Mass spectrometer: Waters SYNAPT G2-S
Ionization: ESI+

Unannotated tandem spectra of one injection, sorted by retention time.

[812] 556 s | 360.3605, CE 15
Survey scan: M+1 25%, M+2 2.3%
> 30 %	360.359 268.297
5–30 %	344.291 183.189 329.156 308.197 303.870 158.096 114.997 293.085

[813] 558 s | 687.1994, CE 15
> 30 %	343.014 342.017 341.016 431.082 221.081 267.999 402.982 207.033 343.006 223.078

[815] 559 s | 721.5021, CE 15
> 30 %	497.826 689.335 451.156 721.502 501.206 556.327 697.539 197.107 597.702 341.363

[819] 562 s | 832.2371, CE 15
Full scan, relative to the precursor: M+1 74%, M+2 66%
> 30 %	355.069 281.050 221.085 266.999
5–30 %	356.070 341.017 357.067 147.066 207.033 415.035

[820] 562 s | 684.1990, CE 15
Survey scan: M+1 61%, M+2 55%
> 30 %	341.016 429.087 355.070 207.032
5–30 %	342.017 221.085 324.985 281.050 430.086 343.016

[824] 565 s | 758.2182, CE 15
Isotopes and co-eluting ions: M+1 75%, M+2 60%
> 30 %	281.050 341.017 221.084
5–30 %	282.050 147.065 415.035 429.086 283.047 207.032 758.217

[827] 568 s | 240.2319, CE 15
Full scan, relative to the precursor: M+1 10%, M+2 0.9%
> 30 %	240.233 110.085 195.113 123.078
5–30 %	191.002 171.057 196.090 198.093 221.169 136.063

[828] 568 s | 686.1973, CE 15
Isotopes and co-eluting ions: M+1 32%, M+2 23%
> 30 %	207.033 341.014 221.084 355.070 342.021 342.011 430.093 147.066 356.067 222.084

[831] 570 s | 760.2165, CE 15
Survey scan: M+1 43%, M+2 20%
> 30 %	281.051 282.051 283.048 221.084 341.017 147.066
5–30 %	342.019 207.032 208.032 355.071

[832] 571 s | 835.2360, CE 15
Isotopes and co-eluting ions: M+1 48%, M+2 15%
> 30 %	357.067 355.068 281.049 221.085 283.048 356.072 281.056
5–30 %	343.017 147.065 222.082

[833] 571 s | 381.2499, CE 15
> 30 %	324.988 130.039 183.125 230.057 212.142 324.328 140.114 136.058 193.105 209.097

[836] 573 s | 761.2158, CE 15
> 30 %	281.051 283.049 147.064 282.049
5–30 %	342.016 221.087 355.072 341.014 344.014 417.037

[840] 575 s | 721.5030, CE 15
> 30 %	718.925 701.513 549.444 348.062 667.348 647.774 705.470 176.875 364.258 714.018

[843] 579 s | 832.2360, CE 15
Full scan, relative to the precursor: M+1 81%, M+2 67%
> 30 %	355.068 281.050 221.084 356.070
5–30 %	341.017 147.065 266.999 832.238 207.033 282.051

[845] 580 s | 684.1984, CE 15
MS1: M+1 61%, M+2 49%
> 30 %	341.016 207.032 429.087 355.068 266.999 281.051 342.017 430.088
5–30 %	431.085 343.014

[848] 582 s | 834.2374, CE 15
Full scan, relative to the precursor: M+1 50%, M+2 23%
> 30 %	355.070 281.050 356.069 221.084 357.067 282.051 266.998
5–30 %	341.017 147.066 223.082

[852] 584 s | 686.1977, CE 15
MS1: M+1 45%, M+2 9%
> 30 %	341.016 342.018 207.032 343.016 221.085
5–30 %	344.013 342.026 266.998 355.064 686.199

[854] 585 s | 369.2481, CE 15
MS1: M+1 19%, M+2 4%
> 30 %	369.246 241.153 369.253 268.262
5–30 %	242.157 144.102 324.189 258.182 128.108 266.995

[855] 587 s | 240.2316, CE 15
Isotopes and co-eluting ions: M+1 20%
> 30 %	240.229 168.068 141.057 110.072 135.078 126.053 118.067 140.072
5–30 %	141.072 171.057

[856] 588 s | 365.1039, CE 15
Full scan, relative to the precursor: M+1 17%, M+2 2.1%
> 30 %	241.155 365.106
5–30 %	326.961 324.188 349.177 318.203 199.141 160.111 324.323 244.087

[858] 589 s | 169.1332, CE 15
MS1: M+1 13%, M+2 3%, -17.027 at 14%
> 30 %	111.091 109.076 151.087 169.131 124.060 124.097 156.093 143.062
5–30 %	123.056 128.143

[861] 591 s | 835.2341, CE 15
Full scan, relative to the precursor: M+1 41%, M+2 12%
> 30 %	355.069 357.066 281.050 356.070 221.086 358.067 282.049 283.048 267.001
5–30 %	282.057

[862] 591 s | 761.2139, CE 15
> 30 %	281.049 282.050 341.018 283.045 283.053 147.066 284.046 281.056 221.083 355.070

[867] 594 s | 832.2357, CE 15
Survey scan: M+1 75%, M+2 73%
> 30 %	355.069 281.051 221.084 266.999
5–30 %	356.068 341.017 282.051 147.066 207.032 357.067

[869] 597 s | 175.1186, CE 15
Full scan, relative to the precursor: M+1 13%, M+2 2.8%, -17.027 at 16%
> 30 %	130.094 158.096 119.023 122.057 105.046 106.054 115.087 158.089 148.115 104.992

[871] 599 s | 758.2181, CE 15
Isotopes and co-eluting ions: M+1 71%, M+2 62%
> 30 %	281.051 341.016
5–30 %	221.085 282.051 147.066 207.034 326.966 355.067 342.017 429.085

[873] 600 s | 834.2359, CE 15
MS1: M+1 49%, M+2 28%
> 30 %	355.068 356.069 281.051 221.084 357.069
5–30 %	266.998 147.065 341.016 282.046 342.019

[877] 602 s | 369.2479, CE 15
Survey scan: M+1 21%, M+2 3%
> 30 %	369.247 241.154 268.264
5–30 %	324.322 240.172 213.122
≤ 5 %	144.102 242.154 308.167 224.879

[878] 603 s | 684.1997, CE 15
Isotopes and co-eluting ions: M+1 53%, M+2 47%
> 30 %	341.016 355.069 221.082 429.085
5–30 %	342.017 207.033 147.065 281.049 430.090 324.982

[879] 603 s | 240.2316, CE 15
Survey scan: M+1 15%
> 30 %	240.235
5–30 %	123.118 200.141 213.090 112.021 126.094 124.114 160.107 198.054 121.077

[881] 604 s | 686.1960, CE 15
> 30 %	343.015 341.018 342.017 207.033 355.068 429.088 221.083 281.050 430.081 147.065

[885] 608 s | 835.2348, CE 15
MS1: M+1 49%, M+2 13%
> 30 %	355.067 357.064 281.052 356.071 221.083 357.072 341.015 283.050 282.047 281.046

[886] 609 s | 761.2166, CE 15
> 30 %	283.049 281.052 282.053 281.046 341.013 343.013
5–30 %	431.087 761.214 328.965 147.068

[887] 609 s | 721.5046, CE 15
> 30 %	450.371 715.389 369.703 425.367 136.090 692.688 721.498 695.097 296.196 339.132

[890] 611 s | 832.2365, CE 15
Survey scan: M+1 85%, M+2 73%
> 30 %	355.068 281.050 221.085 356.070
5–30 %	266.998 341.018 147.065 357.065 207.032 832.233

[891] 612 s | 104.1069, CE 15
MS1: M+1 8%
> 30 %	104.107

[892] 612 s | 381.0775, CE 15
> 30 %	341.016 193.996 268.173 311.133 137.099 341.021 324.984 240.237 345.690 120.079

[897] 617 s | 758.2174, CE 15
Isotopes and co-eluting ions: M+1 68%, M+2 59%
> 30 %	281.051 341.017 221.084
5–30 %	147.066 282.050 207.032 266.999 503.104 758.214 415.036

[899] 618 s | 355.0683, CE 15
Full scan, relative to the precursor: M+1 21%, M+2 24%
> 30 %	267.002 266.996 324.983 196.980 339.348 250.964 186.078 269.996 197.127 286.008

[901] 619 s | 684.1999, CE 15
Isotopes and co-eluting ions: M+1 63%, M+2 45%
> 30 %	341.017 221.085 429.088
5–30 %	342.019 207.033 267.000 281.051 324.986 355.065 147.064

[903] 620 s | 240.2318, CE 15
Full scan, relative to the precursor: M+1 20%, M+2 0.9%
> 30 %	240.235 191.002 176.950
5–30 %	178.101 226.070 209.016 169.043 198.119 211.108 119.059

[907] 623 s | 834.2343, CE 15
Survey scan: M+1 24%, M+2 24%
> 30 %	281.050 355.068 356.069 357.065 221.083 266.998 283.046 282.051
5–30 %	222.083 355.077

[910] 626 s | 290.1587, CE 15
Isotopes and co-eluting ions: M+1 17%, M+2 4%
> 30 %	234.113 101.063 112.110 179.005 256.081 111.044 211.215 127.054 228.121 130.044

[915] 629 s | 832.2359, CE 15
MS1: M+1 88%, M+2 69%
> 30 %	355.068 281.050 221.085 266.999
5–30 %	356.074 207.031 147.066 341.019 356.066 282.052

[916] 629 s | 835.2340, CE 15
> 30 %	357.066 355.068 281.050 283.048 356.067 221.084 835.237 266.999
5–30 %	358.068 223.080

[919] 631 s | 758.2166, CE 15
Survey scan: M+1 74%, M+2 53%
> 30 %	281.050 341.016 221.084
5–30 %	282.053 207.032 147.065 415.036 355.068 326.965 503.104

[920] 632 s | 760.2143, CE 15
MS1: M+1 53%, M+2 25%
> 30 %	281.051 282.050 283.049 221.084
5–30 %	147.065 207.032 341.017 342.017 355.070 149.046

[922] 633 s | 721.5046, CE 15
> 30 %	721.511 712.796 715.874 662.858 110.071 500.735 593.058 665.967 719.096 509.767

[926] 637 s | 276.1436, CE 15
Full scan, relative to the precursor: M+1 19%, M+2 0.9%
> 30 %	201.047
5–30 %	173.051 171.036 183.035 183.149 202.051
≤ 5 %	103.054 129.066 260.185 183.042

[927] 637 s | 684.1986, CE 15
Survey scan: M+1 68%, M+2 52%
> 30 %	341.017 429.087 221.085
5–30 %	355.069 207.033 281.050 147.064 342.016 266.998 343.013

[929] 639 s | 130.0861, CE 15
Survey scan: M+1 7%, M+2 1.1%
> 30 %	113.095 122.532

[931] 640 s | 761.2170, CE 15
> 30 %	281.049 283.048 147.064 343.016
5–30 %	222.087 221.084 282.046 282.053 505.100 341.014

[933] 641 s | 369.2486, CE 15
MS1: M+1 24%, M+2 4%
> 30 %	268.262 241.155 269.266 369.248
5–30 %	324.323 267.000 126.095 327.964 328.958 242.161

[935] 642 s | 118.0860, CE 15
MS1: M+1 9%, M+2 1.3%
> 30 %	118.085 117.373

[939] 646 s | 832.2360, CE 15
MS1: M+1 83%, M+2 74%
> 30 %	355.068 281.052 221.084 356.069
5–30 %	266.999 341.014 357.067 832.235 415.034 147.065

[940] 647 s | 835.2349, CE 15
> 30 %	355.068 356.072 357.067 281.051 221.083 283.052 147.066 341.018 223.081 266.998

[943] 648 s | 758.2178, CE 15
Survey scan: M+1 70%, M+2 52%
> 30 %	281.050 341.016 221.084
5–30 %	207.031 282.050 326.963 355.069 147.065 429.087 415.033

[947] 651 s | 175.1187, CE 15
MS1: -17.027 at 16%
> 30 %	121.101 158.948 103.053 121.090 161.066 132.056 162.054 131.073 136.061 170.098

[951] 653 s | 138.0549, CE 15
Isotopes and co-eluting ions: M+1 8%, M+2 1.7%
> 30 %	121.038 120.043

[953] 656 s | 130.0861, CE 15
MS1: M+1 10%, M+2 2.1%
> 30 %	105.047

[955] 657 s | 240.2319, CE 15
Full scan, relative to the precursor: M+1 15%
> 30 %	240.230
5–30 %	191.168 158.069 182.977 106.991 160.838 109.100 173.105 234.784 168.060

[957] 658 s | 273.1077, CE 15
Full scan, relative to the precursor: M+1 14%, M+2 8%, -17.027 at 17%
> 30 %	161.080 148.078 130.049 110.058 100.077 165.108 112.042 235.840 190.099 196.139

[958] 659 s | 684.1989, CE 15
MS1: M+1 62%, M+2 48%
> 30 %	341.018 221.085 207.031 342.019 429.086 281.051 355.069
5–30 %	266.998 341.011 147.066

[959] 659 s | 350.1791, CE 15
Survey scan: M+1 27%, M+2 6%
> 30 %	259.146 101.055 136.060 318.214 350.178 124.114 175.150 116.035 101.060 192.095

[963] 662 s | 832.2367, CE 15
> 30 %	355.068 281.050 221.084
5–30 %	356.071 341.018 266.998 357.066 282.052 147.065 222.083

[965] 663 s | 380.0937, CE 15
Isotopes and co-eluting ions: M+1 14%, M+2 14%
> 30 %	346.243 347.152 177.099 104.106 260.068 380.092 322.187 149.130 362.307 160.059

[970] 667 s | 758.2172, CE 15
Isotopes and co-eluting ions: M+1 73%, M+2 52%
> 30 %	281.050 341.016
5–30 %	282.052 221.085 147.066 355.067 207.031 415.034 283.049 326.965

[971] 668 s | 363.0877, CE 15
> 30 %	146.063
5–30 %	128.040
≤ 5 %	102.045 145.057 145.066 159.067

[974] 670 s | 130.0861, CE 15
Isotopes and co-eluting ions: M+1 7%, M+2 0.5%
> 30 %	118.059 104.727

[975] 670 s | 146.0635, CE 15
> 30 %	128.040 118.066 128.150
5–30 %	143.074 109.026

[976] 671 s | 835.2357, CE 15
> 30 %	356.067 355.072 221.083 355.065 283.049 282.052 357.069 357.059 835.230 281.050

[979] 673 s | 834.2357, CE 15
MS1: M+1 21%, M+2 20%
> 30 %	281.049 355.069 221.084 356.065 357.066 282.053 266.998 207.032 341.019 147.066

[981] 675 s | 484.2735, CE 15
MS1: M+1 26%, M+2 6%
> 30 %	484.275
5–30 %	351.237 369.247 240.173 352.240
≤ 5 %	128.105 134.115 128.109 394.435 126.089

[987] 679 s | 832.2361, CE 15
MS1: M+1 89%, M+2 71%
> 30 %	355.068 281.050 221.084 266.998 356.068
5–30 %	341.016 207.032 147.065 357.068 342.016

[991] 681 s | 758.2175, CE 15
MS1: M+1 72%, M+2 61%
> 30 %	281.050 341.018
5–30 %	282.051 147.066 221.084 207.033 355.068 415.033 342.017 326.964

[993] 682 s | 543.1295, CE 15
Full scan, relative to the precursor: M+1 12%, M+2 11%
> 30 %	543.131 447.202 338.214
5–30 %	540.617 498.677 406.364 171.112 184.074 386.723 502.276

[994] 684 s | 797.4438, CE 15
> 30 %	756.353 625.832 658.693 181.095 571.787 783.337 694.317 770.831 625.937 506.302

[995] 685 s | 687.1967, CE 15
> 30 %	431.082 343.021 687.202 341.015 342.017 343.011 207.033 221.084 509.140 281.048

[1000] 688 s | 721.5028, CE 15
> 30 %	375.199 619.327 686.780 578.802 570.525 694.726 666.633 516.254 534.259 551.767

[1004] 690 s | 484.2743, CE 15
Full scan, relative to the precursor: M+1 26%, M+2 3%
> 30 %	484.275
5–30 %	351.238 369.247 240.169
≤ 5 %	352.239 241.155 370.251 128.105 241.174 179.117

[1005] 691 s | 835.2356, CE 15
> 30 %	355.069 357.067 281.050 356.068 283.048 222.084 341.018 282.047 266.994 343.011

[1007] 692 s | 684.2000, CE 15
> 30 %	341.017 429.087 221.084 207.031 266.997 343.016 355.068
5–30 %	147.065 342.017 281.051

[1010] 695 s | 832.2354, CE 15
> 30 %	355.069 281.051 221.084 356.069 266.998
5–30 %	341.017 207.031 147.066 832.233 357.067

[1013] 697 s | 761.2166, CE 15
> 30 %	281.051 283.048 282.051 341.019
5–30 %	147.065 221.083 431.088 343.019 342.014 505.098

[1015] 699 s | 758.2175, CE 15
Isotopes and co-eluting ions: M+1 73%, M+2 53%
> 30 %	281.050 341.016 147.065 221.084 282.052
5–30 %	326.964 207.033 342.016 355.070 266.997

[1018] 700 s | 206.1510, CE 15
> 30 %	192.139 193.146
5–30 %	162.091 178.124 176.105 152.095 150.086 164.104 136.076 177.118

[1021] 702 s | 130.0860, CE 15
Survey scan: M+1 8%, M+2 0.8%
> 30 %	112.021 130.090 100.992 107.892 128.040 105.039

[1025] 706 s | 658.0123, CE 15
> 30 %	554.987 631.344 237.131 129.105 646.016 428.861 164.118 580.313 651.373 173.131

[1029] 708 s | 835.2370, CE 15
> 30 %	357.068 355.069 282.050 356.070 281.046
5–30 %	281.053 835.235 207.032 283.045 221.082

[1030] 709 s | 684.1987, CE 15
> 30 %	341.016 429.087 207.032 355.070 342.015 221.085
5–30 %	266.999 430.090 281.052 147.065

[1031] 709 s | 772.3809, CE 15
> 30 %	772.377 746.356 184.071
5–30 %	129.100 732.439 747.591 399.988 718.023 691.309 421.085

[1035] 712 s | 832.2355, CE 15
> 30 %	355.069 281.049 221.083 356.070
5–30 %	266.999 341.017 282.052 357.066 415.036 832.240

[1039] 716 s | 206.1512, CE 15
> 30 %	192.138 178.120 193.144
5–30 %	152.105 176.110 179.118 162.089 176.105 165.117 134.094

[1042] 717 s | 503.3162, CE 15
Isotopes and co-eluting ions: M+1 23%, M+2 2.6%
> 30 %	503.317
5–30 %	375.221 100.076 117.101 228.171 169.094 281.049 326.966 376.221 298.136

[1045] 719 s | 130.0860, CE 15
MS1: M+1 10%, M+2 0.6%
> 30 %	106.075 113.039 112.955 121.132 130.084 102.120 112.857 115.950 122.904 110.912

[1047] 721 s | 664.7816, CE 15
> 30 %	147.091
5–30 %	635.769 636.267 359.099 437.147 456.717 148.095 437.156 566.190
≤ 5 %	457.223

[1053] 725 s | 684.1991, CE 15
> 30 %	341.017 221.085 207.033 429.087 281.052 342.019 355.068
5–30 %	266.998 147.065 430.090

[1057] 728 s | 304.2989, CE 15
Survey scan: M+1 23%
> 30 %	212.237 304.299
5–30 %	213.242 149.108 272.166 290.178 290.166 262.180 124.066 148.077

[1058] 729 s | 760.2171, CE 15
> 30 %	281.050 283.047 147.065 221.084 282.054 342.017
5–30 %	341.021 282.048 343.015 431.085

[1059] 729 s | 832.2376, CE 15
> 30 %	355.070 281.051 221.084 267.000
5–30 %	207.033 341.018 282.051 147.066 356.074 400.982
